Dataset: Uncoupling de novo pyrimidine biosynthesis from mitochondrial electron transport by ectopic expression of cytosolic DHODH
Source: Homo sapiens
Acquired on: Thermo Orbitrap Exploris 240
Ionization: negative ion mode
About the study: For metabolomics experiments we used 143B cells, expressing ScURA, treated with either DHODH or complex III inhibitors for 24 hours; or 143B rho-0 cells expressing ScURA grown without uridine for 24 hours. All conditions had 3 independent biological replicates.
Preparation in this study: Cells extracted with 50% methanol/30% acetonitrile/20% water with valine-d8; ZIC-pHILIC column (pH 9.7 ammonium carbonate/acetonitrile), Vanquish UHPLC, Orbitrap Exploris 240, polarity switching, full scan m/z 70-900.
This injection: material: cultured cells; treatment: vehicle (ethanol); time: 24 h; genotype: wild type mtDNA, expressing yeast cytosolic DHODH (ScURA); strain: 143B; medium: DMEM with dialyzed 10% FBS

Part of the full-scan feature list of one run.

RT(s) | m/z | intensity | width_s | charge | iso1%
177 | 89.024 | 5.3e6 | 7 | - | -
178 | 60.993 | 4.1e8 | 4 | 1 | 2
179 | 60.993 | 4.2e8 | 7 | - | -
184 | 89.024 | 7.7e6 | 8 | - | -
185 | 60.993 | 4.2e8 | 6 | 1 | 2
188 | 307.112 | 2.6e6 | 18 | 1 | 17
189 | 89.024 | 1.2e7 | 6 | - | -
190 | 60.993 | 4.1e8 | 7 | - | -
192 | 60.993 | 4.2e8 | 4 | 1 | 2
193 | 89.024 | 2.0e7 | 4 | - | -
198 | 89.024 | 3.5e7 | 5 | - | -
198 | 61.997 | 6.0e6 | 4 | - | -
199 | 60.993 | 4.3e8 | 14 | 1 | 0
200 | 128.035 | 2.7e6 | 7 | - | -
201 | 89.024 | 4.1e7 | 5 | 1 | 4
201 | 61.997 | 7.0e6 | 3 | - | -
202 | 89.024 | 4.2e7 | 10 | 1 | 4
204 | 128.035 | 4.1e6 | 5 | - | -
205 | 60.993 | 4.2e8 | 5 | - | -
208 | 60.993 | 4.1e8 | 3 | 1 | 2
209 | 89.024 | 3.0e7 | 6 | - | -
211 | 60.993 | 4.2e8 | 4 | 1 | 2
213 | 60.993 | 4.3e8 | 4 | - | -
214 | 372.104 | 2.6e6 | 9 | 1 | 20
215 | 60.993 | 4.2e8 | 4 | 1 | 2
216 | 164.072 | 1.4e7 | 8 | 1 | 11
216 | 61.988 | 9.2e6 | 5 | - | -
217 | 306.058 | 8.2e6 | 11 | 1 | 10
218 | 60.993 | 4.2e8 | 4 | - | -
221 | 60.993 | 4.2e8 | 8 | 1 | 2
221 | 61.988 | 1.4e7 | 9 | - | -
227 | 60.993 | 4.1e8 | 4 | 1 | 2
228 | 60.993 | 4.0e8 | 5 | 1 | 0
228 | 128.035 | 1.6e7 | 5 | - | -
228 | 89.024 | 2.9e6 | 16 | - | -
230 | 61.997 | 6.4e6 | 4 | - | -
234 | 60.993 | 4.2e8 | 10 | 1 | 2
243 | 60.993 | 4.1e8 | 5 | - | -
243 | 130.087 | 6.3e6 | 7 | - | -
244 | 128.035 | 3.7e7 | 5 | - | -
247 | 279.060 | 3.1e6 | 30 | - | -
248 | 60.993 | 4.2e8 | 6 | - | -
248 | 217.083 | 1.9e6 | 26 | - | -
249 | 128.035 | 3.9e7 | 10 | 1 | 5
251 | 60.993 | 4.1e8 | 6 | 1 | 2
251 | 130.087 | 1.0e7 | 19 | 1 | 7
255 | 60.993 | 4.0e8 | 4 | 1 | 2
258 | 60.993 | 4.3e8 | 6 | - | -
259 | 61.988 | 3.0e6 | 14 | - | -
260 | 60.993 | 4.0e8 | 4 | - | -
262 | 60.993 | 4.2e8 | 4 | - | -
263 | 62.997 | 5.4e6 | 15 | - | -
263 | 146.046 | 2.2e6 | 17 | - | -
264 | 60.993 | 4.1e8 | 4 | - | -
265 | 60.993 | 4.2e8 | 7 | - | -
269 | 60.993 | 4.3e8 | 8 | 1 | 2
269 | 146.046 | 2.7e6 | 6 | - | -
271 | 128.035 | 3.9e6 | 3 | - | -
272 | 60.993 | 4.1e8 | 6 | - | -
273 | 60.993 | 4.1e8 | 4 | - | -
273 | 128.035 | 2.9e6 | 20 | - | -
276 | 61.997 | 6.8e6 | 4 | - | -
277 | 60.993 | 4.2e8 | 7 | 1 | 0
278 | 61.988 | 2.9e6 | 87 | - | -
280 | 61.997 | 6.0e6 | 4 | - | -
281 | 148.044 | 2.2e6 | 6 | - | -
283 | 60.993 | 4.1e8 | 4 | - | -
284 | 60.993 | 4.2e8 | 6 | 1 | 2
286 | 60.993 | 4.0e8 | 4 | 1 | 2
286 | 130.087 | 3.8e6 | 9 | - | -
287 | 60.993 | 4.1e8 | 4 | 1 | 2
290 | 60.993 | 4.3e8 | 5 | - | -
291 | 148.044 | 4.2e6 | 17 | - | -
294 | 60.993 | 4.0e8 | 4 | - | -
298 | 60.993 | 4.3e8 | 6 | - | -
299 | 203.082 | 2.8e6 | 6 | - | -
300 | 60.993 | 4.3e8 | 6 | 1 | 2
302 | 60.993 | 4.2e8 | 3 | 1 | 2
305 | 60.993 | 4.1e8 | 3 | - | -
307 | 203.083 | 6.8e6 | 12 | 1 | 15
308 | 60.993 | 4.3e8 | 5 | 1 | 1
310 | 171.066 | 2.0e6 | 27 | 1 | 8
312 | 60.993 | 4.2e8 | 5 | 1 | 2
313 | 60.993 | 4.2e8 | 4 | 1 | 2
315 | 60.992 | 1.2e7 | 5 | - | -
317 | 60.993 | 4.3e8 | 9 | - | -
325 | 60.993 | 4.1e8 | 3 | 1 | 2
327 | 116.072 | 1.8e6 | 5 | - | -
329 | 60.993 | 4.3e8 | 9 | 1 | 2
332 | 60.993 | 4.3e8 | 4 | 1 | 2
333 | 60.993 | 4.2e8 | 4 | 1 | 2
335 | 60.993 | 4.2e8 | 4 | - | -
335 | 166.054 | 2.4e6 | 27 | - | -
336 | 116.072 | 5.2e6 | 9 | - | -
339 | 124.122 | 1.9e6 | 11 | - | -
340 | 60.993 | 4.2e8 | 6 | 1 | 2
341 | 60.993 | 4.2e8 | 4 | - | -
341 | 179.056 | 1.9e6 | 28 | - | -
342 | 60.993 | 4.2e8 | 9 | - | -
344 | 60.993 | 4.2e8 | 3 | - | -
346 | 60.993 | 4.3e8 | 5 | 1 | 1
350 | 60.993 | 4.3e8 | 5 | 1 | 1
353 | 60.993 | 4.2e8 | 5 | 1 | 2
354 | 96.970 | 2.6e6 | 5 | - | -
357 | 197.808 | 9.0e6 | 7 | - | -
357 | 195.811 | 7.3e6 | 7 | - | -
357 | 134.895 | 5.4e6 | 4 | - | -
357 | 199.805 | 5.0e6 | 7 | - | -
357 | 136.892 | 1.9e6 | 7 | - | -
358 | 60.993 | 4.1e8 | 8 | - | -
361 | 96.970 | 8.0e6 | 10 | - | -
363 | 60.993 | 3.5e8 | 6 | 1 | 2
367 | 98.967 | 3.1e6 | 4 | - | -
367 | 60.993 | 3.3e8 | 5 | 1 | 2
367 | 197.808 | 1.7e7 | 5 | 1 | 2
367 | 195.811 | 1.3e7 | 6 | - | -
368 | 92.928 | 2.2e6 | 7 | - | -
371 | 215.033 | 7.4e6 | 5 | - | -
371 | 61.997 | 4.4e6 | 4 | - | -
371 | 98.967 | 4.4e6 | 7 | - | -
371 | 217.030 | 2.7e6 | 5 | - | -
373 | 112.986 | 1.6e6 | 10 | - | -
374 | 246.057 | 2.9e6 | 26 | - | -
376 | 98.967 | 5.1e6 | 6 | - | -
376 | 179.056 | 2.5e6 | 21 | - | -
377 | 60.993 | 3.1e8 | 10 | 1 | 1
377 | 215.033 | 2.1e7 | 6 | - | -
379 | 180.067 | 1.0e7 | 18 | 1 | 11
380 | 60.993 | 2.8e8 | 14 | - | -
380 | 217.030 | 9.8e6 | 12 | 1 | 7
380 | 216.036 | 1.7e6 | 13 | - | -
380 | 216.043 | 1.6e6 | 17 | 1 | 10
381 | 179.056 | 3.1e6 | 6 | 1 | 8
381 | 96.970 | 1.6e7 | 21 | - | -
382 | 112.986 | 2.7e6 | 12 | - | -
383 | 179.056 | 3.6e6 | 14 | - | -
384 | 179.056 | 3.9e6 | 3 | - | -
388 | 60.993 | 2.0e8 | 5 | - | -
390 | 112.986 | 3.4e6 | 6 | - | -
390 | 180.067 | 2.5e6 | 6 | - | -
391 | 60.993 | 1.9e8 | 4 | - | -
392 | 96.970 | 1.7e7 | 4 | - | -
395 | 60.993 | 1.8e8 | 4 | 1 | 2
395 | 98.967 | 6.8e6 | 18 | - | -
396 | 60.993 | 1.7e8 | 4 | 1 | 2
399 | 61.988 | 1.7e6 | 11 | - | -
402 | 60.993 | 1.4e8 | 8 | 1 | 1
402 | 217.048 | 3.3e6 | 11 | 1 | 8
403 | 96.970 | 2.0e7 | 5 | - | -
403 | 112.986 | 5.9e6 | 12 | - | -
404 | 98.967 | 7.7e6 | 11 | - | -
405 | 245.043 | 2.8e6 | 7 | 1 | 9
407 | 112.986 | 6.6e6 | 4 | - | -
409 | 96.970 | 2.1e7 | 6 | - | -
409 | 112.986 | 7.1e6 | 3 | - | -
409 | 179.056 | 6.1e6 | 9 | 1 | 6
410 | 60.993 | 1.2e8 | 7 | - | -
412 | 70.946 | 1.9e6 | 10 | - | -
413 | 72.943 | 1.7e6 | 13 | - | -
414 | 61.988 | 3.1e6 | 6 | - | -
414 | 61.997 | 1.9e6 | 4 | - | -
415 | 96.970 | 2.5e7 | 12 | 1 | 1
415 | 112.986 | 6.8e6 | 8 | - | -
415 | 62.997 | 2.0e6 | 15 | - | -
415 | 117.019 | 1.6e6 | 14 | - | -
417 | 92.928 | 1.7e6 | 8 | - | -
418 | 60.993 | 3.5e8 | 4 | - | -
418 | 308.099 | 2.2e7 | 5 | 1 | 12
418 | 283.264 | 1.1e7 | 71 | 1 | 19
418 | 256.236 | 5.4e6 | 109 | - | -
419 | 215.033 | 5.5e7 | 5 | 1 | 3
419 | 195.051 | 4.2e6 | 8 | 1 | 9
421 | 61.997 | 5.7e6 | 4 | - | -
425 | 60.993 | 4.1e8 | 5 | - | -
425 | 215.033 | 6.8e7 | 9 | 1 | 8
425 | 134.895 | 2.1e6 | 4 | - | -
427 | 62.997 | 4.9e6 | 16 | - | -
428 | 60.993 | 4.1e8 | 4 | - | -
428 | 216.036 | 4.2e6 | 5 | - | -
429 | 171.006 | 1.6e6 | 7 | - | -
430 | 118.051 | 2.0e7 | 10 | 1 | 5
430 | 96.970 | 4.7e6 | 21 | - | -
431 | 60.993 | 4.1e8 | 4 | - | -
431 | 61.988 | 3.5e6 | 25 | - | -
431 | 375.153 | 1.9e6 | 8 | 1 | 11
431 | 71.014 | 1.8e6 | 9 | - | -
432 | 60.993 | 4.1e8 | 5 | - | -
432 | 298.114 | 2.0e7 | 13 | 1 | 13
434 | 124.007 | 4.4e6 | 7 | - | -
435 | 318.096 | 4.2e6 | 10 | 1 | 11
436 | 89.024 | 4.0e6 | 21 | - | -
436 | 171.006 | 3.3e6 | 9 | - | -
436 | 292.072 | 1.9e6 | 21 | - | -
436 | 60.993 | 4.2e8 | 7 | 1 | 2
438 | 60.993 | 4.1e8 | 4 | 1 | 2
438 | 71.014 | 3.0e6 | 8 | - | -
439 | 195.051 | 1.0e7 | 11 | 1 | 9
440 | 112.986 | 1.9e6 | 13 | - | -
441 | 118.051 | 5.6e6 | 5 | - | -
441 | 179.056 | 5.4e6 | 10 | 1 | 7
441 | 101.024 | 2.2e6 | 20 | - | -
442 | 89.024 | 5.0e6 | 11 | 1 | 5
442 | 71.014 | 3.9e6 | 6 | 1 | 4
442 | 359.119 | 3.4e6 | 11 | - | -
442 | 88.040 | 3.1e6 | 9 | - | -
442 | 113.024 | 2.5e6 | 12 | 1 | 9
444 | 60.993 | 4.2e8 | 7 | - | -
445 | 367.105 | 2.9e6 | 26 | - | -
446 | 60.993 | 4.1e8 | 4 | 1 | 2
447 | 60.993 | 4.2e8 | 5 | 1 | 2
447 | 61.988 | 3.2e6 | 4 | - | -
448 | 325.125 | 1.9e7 | 9 | 1 | 13
449 | 146.065 | 3.0e6 | 5 | - | -
449 | 328.058 | 2.0e6 | 20 | 1 | 14
450 | 60.993 | 4.2e8 | 4 | 1 | 2
451 | 60.993 | 4.3e8 | 8 | 1 | 2
452 | 94.981 | 2.4e6 | 24 | - | -
453 | 313.113 | 3.5e6 | 13 | 1 | 13
455 | 146.065 | 7.0e6 | 9 | 1 | 2
455 | 62.997 | 5.6e6 | 43 | - | -
456 | 145.062 | 1.2e8 | 10 | 1 | 0
456 | 146.046 | 3.4e6 | 4 | - | -
456 | 127.051 | 3.4e6 | 8 | - | -
456 | 291.131 | 2.8e6 | 8 | 1 | 11
456 | 808.171 | 2.4e6 | 9 | 1 | 30
457 | 540.053 | 2.1e6 | 11 | 1 | 25
457 | 346.055 | 1.8e6 | 10 | 1 | 18
458 | 60.993 | 4.3e8 | 9 | 1 | 0
459 | 662.102 | 8.3e6 | 11 | 1 | 23
461 | 60.993 | 4.3e8 | 4 | 1 | 0
461 | 94.981 | 5.6e6 | 14 | - | -
462 | 307.074 | 1.6e6 | 14 | - | -
463 | 60.993 | 4.4e8 | 4 | - | -
463 | 306.076 | 1.5e8 | 15 | 1 | 11
463 | 60.993 | 4.5e8 | 8 | - | -
463 | 152.535 | 1.9e6 | 12 | - | -
463 | 272.089 | 1.7e6 | 13 | 1 | 15
464 | 60.993 | 4.4e8 | 7 | - | -
464 | 613.160 | 7.1e6 | 10 | 1 | 23
465 | 305.045 | 2.3e6 | 12 | 1 | 17
465 | 304.061 | 1.8e6 | 11 | 1 | 12
469 | 188.056 | 4.5e7 | 13 | 1 | 7
469 | 128.035 | 1.9e6 | 20 | - | -
470 | 146.046 | 4.8e7 | 6 | - | -
471 | 60.993 | 4.3e8 | 4 | - | -
471 | 231.062 | 2.4e6 | 10 | 1 | 8
473 | 60.993 | 4.5e8 | 7 | - | -
473 | 128.035 | 2.9e6 | 4 | - | -
473 | 488.162 | 2.1e6 | 7 | 1 | 17
473 | 261.073 | 1.8e6 | 9 | 1 | 12
475 | 102.056 | 1.8e6 | 11 | - | -
476 | 146.046 | 1.1e8 | 9 | 1 | 6
476 | 214.049 | 3.9e6 | 8 | - | -
476 | 182.059 | 3.8e6 | 5 | - | -
476 | 315.081 | 1.8e6 | 9 | - | -
476 | 147.049 | 5.2e6 | 12 | 1 | 19
476 | 104.035 | 2.1e6 | 4 | - | -
477 | 96.970 | 8.0e6 | 4 | - | -
477 | 329.112 | 3.5e6 | 8 | 1 | 14
479 | 60.993 | 4.4e8 | 6 | - | -
479 | 74.025 | 2.5e6 | 6 | - | -
479 | 659.231 | 1.6e6 | 8 | 1 | 23
480 | 175.044 | 3.1e6 | 6 | - | -
481 | 244.059 | 8.7e6 | 10 | 1 | 7
481 | 104.035 | 3.7e6 | 6 | - | -
481 | 78.959 | 2.4e6 | 7 | - | -
482 | 96.970 | 1.0e7 | 7 | - | -
482 | 182.059 | 7.5e6 | 6 | 1 | 8
482 | 74.025 | 2.8e6 | 6 | - | -
484 | 60.993 | 4.3e8 | 4 | 1 | 2
485 | 60.993 | 4.3e8 | 6 | 1 | 2
485 | 130.051 | 1.6e6 | 11 | - | -
486 | 174.041 | 8.0e7 | 9 | 1 | 7
487 | 60.993 | 4.1e8 | 4 | - | -
490 | 60.993 | 4.4e8 | 5 | 1 | 0
495 | 60.993 | 4.2e8 | 6 | - | -
496 | 60.993 | 4.2e8 | 3 | - | -
496 | 62.997 | 5.4e6 | 21 | - | -
498 | 60.994 | 3.9e6 | 8 | - | -
499 | 132.030 | 1.8e7 | 11 | 1 | 5
501 | 205.960 | 1.8e6 | 11 | - | -
501 | 60.993 | 4.2e8 | 4 | - | -
502 | 67.342 | 4.5e6 | 4 | - | -
505 | 60.993 | 4.4e8 | 8 | - | -
506 | 117.019 | 2.1e6 | 6 | - | -
509 | 67.342 | 8.2e6 | 7 | - | -
509 | 117.019 | 2.9e6 | 8 | - | -
510 | 606.074 | 1.6e8 | 14 | 1 | 19
510 | 302.533 | 1.1e7 | 12 | 2 | 22
510 | 147.030 | 2.1e6 | 12 | - | -
512 | 60.993 | 4.4e8 | 6 | - | -
513 | 60.993 | 4.3e8 | 5 | - | -
515 | 60.993 | 4.3e8 | 6 | - | -
515 | 426.022 | 5.8e6 | 13 | 1 | 12
515 | 628.056 | 3.3e6 | 19 | - | -
516 | 62.997 | 5.5e6 | 16 | - | -
517 | 101.024 | 2.2e6 | 6 | - | -
519 | 60.993 | 4.2e8 | 4 | - | -
519 | 145.014 | 7.4e6 | 5 | 1 | 5
521 | 145.014 | 5.9e6 | 7 | 1 | 6
522 | 60.993 | 4.3e8 | 9 | - | -
522 | 78.959 | 2.0e6 | 5 | - | -
524 | 96.970 | 5.5e7 | 3 | - | -
524 | 412.882 | 1.8e6 | 31 | - | -
525 | 78.959 | 2.1e7 | 4 | - | -
525 | 512.823 | 4.7e6 | 25 | - | -
525 | 414.845 | 3.4e6 | 24 | - | -
528 | 196.895 | 3.2e6 | 4 | - | -
528 | 101.061 | 1.6e6 | 90 | - | -
529 | 78.959 | 4.2e7 | 4 | - | -
529 | 586.854 | 2.5e6 | 15 | - | -
529 | 60.993 | 3.9e8 | 5 | - | -
529 | 96.970 | 2.5e8 | 3 | 1 | 0
530 | 158.925 | 5.9e6 | 11 | - | -
530 | 488.877 | 4.2e6 | 14 | - | -
530 | 684.831 | 1.8e6 | 17 | - | -
530 | 179.056 | 1.7e6 | 10 | - | -
531 | 176.936 | 1.4e8 | 10 | 1 | 0
531 | 292.923 | 5.1e7 | 11 | - | -
531 | 294.928 | 1.6e6 | 9 | - | -
532 | 96.970 | 2.5e8 | 4 | 1 | 0
532 | 194.946 | 2.1e8 | 11 | 1 | 0
532 | 78.959 | 4.3e7 | 8 | - | -
532 | 390.900 | 9.9e6 | 13 | - | -
534 | 96.970 | 2.7e8 | 8 | - | -
534 | 174.957 | 2.2e6 | 22 | - | -
534 | 178.940 | 2.1e6 | 11 | - | -
538 | 60.993 | 4.0e8 | 9 | - | -
538 | 133.014 | 3.9e7 | 8 | 1 | 4
538 | 115.004 | 2.0e6 | 9 | - | -
543 | 60.993 | 4.2e8 | 5 | 1 | 1
544 | 96.970 | 3.6e7 | 4 | - | -
545 | 60.993 | 4.0e8 | 4 | 1 | 2
546 | 60.993 | 4.1e8 | 4 | - | -
546 | 259.022 | 2.1e6 | 16 | - | -
547 | 289.033 | 1.8e6 | 8 | 1 | 11
547 | 356.999 | 1.6e6 | 13 | - | -
548 | 60.993 | 4.1e8 | 3 | - | -
550 | 60.993 | 4.1e8 | 4 | - | -
552 | 60.993 | 4.0e8 | 3 | - | -
553 | 565.048 | 1.5e7 | 10 | 1 | 17
556 | 60.993 | 4.3e8 | 8 | 1 | 2
556 | 603.965 | 2.6e6 | 11 | 1 | 17
556 | 426.021 | 2.6e6 | 9 | 1 | 10
556 | 527.958 | 2.2e6 | 11 | 1 | 23
557 | 505.988 | 4.0e7 | 10 | 1 | 11
558 | 402.994 | 5.1e6 | 10 | 1 | 11
561 | 60.993 | 4.3e8 | 7 | - | -
562 | 60.993 | 4.0e8 | 3 | - | -
566 | 196.895 | 1.3e7 | 4 | - | -
566 | 197.895 | 1.7e6 | 7 | - | -
567 | 259.022 | 8.9e6 | 9 | 1 | 7
567 | 356.999 | 4.8e6 | 8 | 1 | 8
571 | 401.060 | 1.7e6 | 8 | 1 | 16
573 | 60.993 | 4.1e8 | 8 | - | -
575 | 62.997 | 5.0e6 | 7 | - | -
577 | 60.993 | 4.1e8 | 4 | - | -
579 | 196.895 | 9.7e6 | 4 | - | -
579 | 96.970 | 6.2e6 | 9 | - | -
582 | 60.993 | 4.2e8 | 5 | 1 | 2
588 | 60.993 | 4.2e8 | 11 | - | -
588 | 62.997 | 5.1e6 | 5 | - | -
594 | 111.009 | 2.2e6 | 6 | - | -
595 | 60.993 | 4.2e8 | 10 | 1 | 2
596 | 482.961 | 1.2e7 | 10 | 1 | 8
596 | 194.927 | 6.2e6 | 4 | - | -
597 | 191.020 | 5.1e7 | 15 | 1 | 8
598 | 96.960 | 8.9e6 | 7 | - | -
598 | 173.009 | 3.3e6 | 5 | - | -
599 | 60.993 | 4.2e8 | 7 | - | -
599 | 194.927 | 1.2e7 | 7 | - | -
599 | 275.017 | 2.5e6 | 10 | - | -
600 | 372.984 | 1.8e6 | 8 | - | -
601 | 60.993 | 4.2e8 | 4 | - | -
602 | 60.993 | 4.2e8 | 4 | - | -
604 | 60.993 | 4.1e8 | 5 | 1 | 0
604 | 173.009 | 3.9e6 | 8 | - | -
605 | 60.993 | 4.2e8 | 5 | 1 | 0
606 | 61.997 | 7.1e6 | 4 | - | -
607 | 60.993 | 4.2e8 | 3 | 1 | 0
609 | 191.020 | 2.2e7 | 7 | - | -
611 | 60.993 | 4.2e8 | 12 | 1 | 2
613 | 481.977 | 3.6e6 | 10 | 1 | 13
620 | 60.993 | 4.3e8 | 7 | 1 | 2
622 | 191.020 | 1.4e7 | 10 | - | -
626 | 60.993 | 4.2e8 | 10 | - | -
629 | 61.997 | 6.7e6 | 4 | - | -
632 | 191.020 | 7.3e6 | 4 | - | -
633 | 60.993 | 4.1e8 | 4 | - | -
635 | 60.993 | 4.3e8 | 8 | - | -
637 | 579.027 | 1.7e7 | 9 | 1 | 15
639 | 60.993 | 4.2e8 | 6 | 1 | 2
640 | 191.020 | 4.3e6 | 8 | - | -
641 | 521.983 | 5.9e6 | 11 | 1 | 11
642 | 60.993 | 4.3e8 | 7 | - | -
642 | 191.020 | 4.7e6 | 3 | - | -
649 | 60.993 | 4.2e8 | 6 | - | -
651 | 196.895 | 5.3e6 | 4 | - | -
651 | 96.970 | 4.0e6 | 10 | - | -
651 | 116.929 | 3.4e6 | 9 | - | -
